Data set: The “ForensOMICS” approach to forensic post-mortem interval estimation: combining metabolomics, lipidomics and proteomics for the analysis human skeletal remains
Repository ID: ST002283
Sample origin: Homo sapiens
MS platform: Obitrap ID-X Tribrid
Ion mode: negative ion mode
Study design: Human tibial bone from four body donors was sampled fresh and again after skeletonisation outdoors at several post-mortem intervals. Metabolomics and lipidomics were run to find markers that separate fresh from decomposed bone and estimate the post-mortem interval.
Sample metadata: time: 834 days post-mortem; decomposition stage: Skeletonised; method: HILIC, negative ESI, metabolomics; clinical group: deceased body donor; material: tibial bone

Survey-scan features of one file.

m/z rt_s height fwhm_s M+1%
670.553 553 4.4e4 5 58
716.594 554 1.4e5 8 -
731.613 554 1.4e5 8 47
762.455 554 9.0e4 70 68
874.610 554 7.9e4 15 -
978.765 554 7.8e4 15 43
878.553 554 5.3e4 31 -
652.586 554 4.3e4 5 54
832.450 554 3.6e4 6 -
833.671 555 1.6e5 5 55
782.610 555 1.4e5 8 55
778.563 555 1.0e5 4 -
673.648 555 8.9e4 6 56
831.638 555 6.1e4 4 -
894.648 555 3.7e4 3 -
997.673 555 8.4e4 7 70
787.664 556 1.0e5 5 56
622.576 556 4.4e4 5 39
734.584 556 4.3e4 7 -
794.611 556 4.1e4 11 -
901.659 556 3.4e4 4 -
814.584 556 8.6e4 5 55
677.582 556 6.0e4 5 -
828.600 556 5.4e4 8 71
712.607 556 4.6e4 12 -
836.579 556 4.5e4 3 -
752.548 557 1.9e5 5 -
1002.761 557 1.4e5 8 69
655.605 557 9.1e4 3 -
739.619 557 6.2e4 5 39
644.594 557 3.4e4 7 -
706.557 558 1.6e5 5 47
654.601 558 1.3e5 5 -
640.623 558 6.0e4 6 41
726.521 558 4.5e4 6 -
753.634 558 3.7e4 8 -
840.664 558 3.6e4 7 -
668.617 558 7.7e4 8 -
729.613 558 6.4e4 5 -
669.619 558 5.4e4 7 -
